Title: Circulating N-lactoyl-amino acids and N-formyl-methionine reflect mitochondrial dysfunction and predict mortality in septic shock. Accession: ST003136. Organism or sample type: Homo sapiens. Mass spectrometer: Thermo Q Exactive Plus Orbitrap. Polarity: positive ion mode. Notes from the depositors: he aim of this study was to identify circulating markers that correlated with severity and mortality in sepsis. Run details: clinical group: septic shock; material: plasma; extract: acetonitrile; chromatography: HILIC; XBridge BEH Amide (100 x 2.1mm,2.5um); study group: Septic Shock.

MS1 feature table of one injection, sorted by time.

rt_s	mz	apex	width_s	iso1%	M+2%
139	153.072	3.6e5	15	-	-
139	259.177	3.5e5	12	-	-
139	180.102	3.5e5	19	-	-
139	276.199	3.5e5	22	21	-
139	214.119	3.3e5	15	-	-
139	235.080	3.1e5	14	-	-
139	108.044	2.8e5	11	-	-
139	503.296	2.7e5	22	-	-
139	391.136	2.2e5	20	-	-
139	468.308	2.0e5	22	-	-
139	242.077	2.0e5	13	-	-
139	223.105	1.9e5	9	-	-
139	285.181	1.7e5	18	-	-
139	267.145	1.6e5	14	-	-
139	500.275	1.6e5	23	-	-
139	548.275	1.5e5	19	-	-
139	470.288	1.4e5	15	35	-
139	528.310	1.2e5	28	-	-
139	555.353	1.2e5	20	-	-
139	339.134	1.1e5	11	-	-
139	429.223	1.1e5	14	-	-
139	112.076	1.0e5	17	-	-
139	319.164	1.0e5	28	-	-
139	336.152	9.9e4	19	-	-
139	153.129	8.9e4	11	-	-
139	92.050	8.7e4	8	-	-
139	259.111	8.4e4	17	-	-
139	170.100	7.9e4	15	-	-
139	757.271	7.4e4	5	-	-
139	387.293	7.3e4	25	-	-
140	518.322	9.5e5	18	30	-
140	335.067	7.8e5	15	15	-
140	263.075	3.6e5	12	-	-
140	349.026	2.4e5	15	-	-
140	363.239	2.1e5	22	-	-
140	218.150	2.0e5	11	-	-
140	307.202	1.7e5	22	-	-
140	534.296	1.6e5	13	-	-
140	351.041	1.5e5	14	-	-
140	162.055	1.4e5	17	-	-
140	509.142	1.2e5	25	-	-
140	173.044	1.1e5	8	-	-
140	467.301	1.0e5	25	-	-
140	144.982	1.0e5	60	-	-
140	453.175	9.5e4	23	-	-
140	577.367	9.2e4	19	-	-
140	380.063	8.1e4	8	-	-
140	558.296	7.9e4	18	-	-
140	127.061	7.9e4	9	-	-
140	242.090	7.9e4	8	-	-
142	176.071	1.5e5	15	-	-
142	307.163	1.2e5	14	-	-
142	369.123	8.2e4	15	-	-
142	251.128	8.1e4	18	-	-
143	175.048	1.1e6	11	9	-
143	160.097	7.5e5	12	7	-
143	313.085	5.4e5	18	15	-
143	454.293	2.4e5	23	30	-
143	371.139	2.1e5	13	-	-
143	533.341	1.3e5	17	-	-
143	212.128	1.0e5	9	-	-
143	123.092	9.9e4	9	-	-
143	511.327	8.3e4	27	-	-
143	328.176	8.0e4	12	-	-
143	150.099	7.8e4	18	-	-
144	159.076	8.8e5	10	6	-
144	151.062	8.4e5	11	9	-
144	194.081	5.6e5	14	11	-
144	181.058	5.2e5	10	-	-
144	148.097	4.5e5	10	-	-
144	273.059	2.8e5	12	-	-
144	386.290	2.8e5	35	-	-
144	386.181	2.6e5	18	18	-
144	338.232	2.3e5	23	22	-
144	177.112	2.3e5	13	-	-
144	238.107	2.1e5	18	-	-
144	448.306	2.0e5	18	-	-
144	168.113	2.0e5	12	-	-
144	124.076	1.9e5	13	-	-
144	217.130	1.9e5	8	-	-
144	384.274	1.5e5	34	-	-
144	414.054	1.5e5	11	-	-
144	94.065	1.5e5	15	-	-
144	289.033	1.4e5	11	-	-
144	253.143	1.3e5	11	-	-
144	408.132	1.1e5	13	-	-
144	292.025	1.0e5	11	-	-
144	268.109	9.4e4	7	-	-
144	103.039	8.8e4	13	-	-
144	176.103	8.7e4	7	-	-
144	484.312	8.4e4	18	-	-
144	621.393	7.8e4	16	-	-
145	145.061	8.7e5	10	-	-
145	152.028	6.7e5	8	-	-
145	157.097	6.7e5	8	9	-
145	251.078	4.7e5	10	10	-
145	137.046	3.6e5	10	-	-
145	115.087	2.3e5	8	-	-
145	270.043	2.2e5	21	-	-
145	84.044	1.4e5	92	-	-
145	197.032	1.1e5	11	-	-
145	477.143	1.1e5	19	-	-
145	355.129	1.1e5	8	-	-
145	204.134	8.5e4	7	-	-
145	111.044	8.5e4	14	-	-
146	129.066	2.5e5	10	-	-
146	104.992	1.3e5	11	-	-
146	262.111	9.0e4	11	-	-
146	328.187	8.2e4	15	-	-
146	262.104	7.8e4	7	-	-
146	112.051	7.6e4	9	-	-
148	270.125	7.3e5	6	12	-
148	145.097	4.4e5	10	-	-
148	109.032	3.2e5	6	-	-
148	488.213	3.1e5	29	20	-
148	128.071	1.1e5	29	-	-
148	131.049	1.1e5	22	-	-
148	292.107	9.2e4	6	-	-
148	199.094	8.9e4	6	-	-
148	284.093	8.3e4	22	-	-
149	455.161	4.8e5	19	21	36
149	179.079	1.6e5	10	-	-
149	262.130	1.3e5	13	-	-
149	391.163	1.2e5	17	-	-
149	141.004	1.2e5	10	-	-
149	471.186	9.8e4	32	-	-
149	167.034	8.3e4	31	-	-
149	280.140	7.4e4	11	-	-
150	295.154	9.0e4	37	-	-
151	184.108	1.3e6	35	9	-
151	158.093	9.7e5	4	-	-
151	167.079	6.1e5	10	-	-
151	302.233	4.1e5	22	-	-
151	327.168	2.1e5	17	-	-
155	288.119	6.0e5	13	13	-
155	218.096	2.6e5	13	-	-
155	208.097	1.3e5	43	-	-
155	388.306	1.0e5	29	21	-
155	270.109	9.0e4	13	-	-
155	283.140	8.3e4	13	-	-
156	312.217	9.3e5	23	18	-
156	102.066	6.4e5	11	5	-
156	204.080	2.0e5	11	-	-
156	508.375	1.2e5	36	34	-
156	480.278	9.2e4	31	-	-
156	564.262	7.7e4	18	-	-
156	122.069	7.4e4	10	-	-
157	127.087	1.2e6	10	6	-
159	188.014	1.7e5	10	-	-
159	140.082	1.6e5	12	-	-
159	336.217	1.6e5	20	23	-
159	90.037	1.4e5	12	-	-
159	113.071	1.3e5	12	-	-
159	132.048	1.1e5	12	-	-
159	171.088	8.9e4	23	-	-
159	303.236	7.2e4	19	-	-
160	211.119	7.0e5	12	-	-
160	356.243	6.6e5	23	17	-
160	374.196	5.5e5	16	24	-
160	199.083	1.8e5	13	-	-
160	516.299	1.8e5	31	33	-
160	498.288	1.5e5	27	29	-
160	180.088	1.3e5	11	-	-
160	208.112	1.3e5	11	-	-
160	330.228	1.2e5	22	-	-
160	181.108	1.1e5	11	-	-
160	327.064	1.0e5	23	-	-
160	188.032	8.9e4	13	-	-
160	152.054	7.7e4	12	-	-
160	196.083	7.5e4	11	-	-
161	139.050	7.7e4	12	-	-
163	116.071	1.4e6	13	6	-
163	166.050	1.2e5	29	-	-
163	212.122	7.2e4	12	-	-
165	167.093	1.2e6	13	9	-
165	414.300	1.2e6	34	-	-
165	358.259	1.2e6	21	20	-
165	533.325	8.8e5	31	29	4
165	300.217	3.1e5	21	-	-
165	267.078	1.5e5	12	-	-
165	452.328	1.4e5	34	-	-
165	457.177	1.4e5	17	22	34
165	261.098	1.2e5	12	-	-
165	508.326	9.5e4	16	72	-
165	329.218	9.2e4	29	-	-
165	718.404	8.6e4	24	-	-
165	493.650	8.3e4	17	78	-
165	203.035	8.3e4	11	-	-
165	478.975	7.6e4	17	69	-
165	921.618	7.5e4	29	55	-
166	142.061	4.8e5	12	6	12
166	245.096	1.5e5	12	-	-
166	523.001	9.7e4	21	-	-
166	301.155	8.6e4	35	-	-
168	235.119	9.4e5	12	12	-
168	415.134	2.0e5	18	21	-
168	85.028	1.3e5	22	-	-
168	291.222	1.3e5	18	-	-
168	212.103	1.3e5	12	-	-
168	134.081	1.1e5	11	-	-
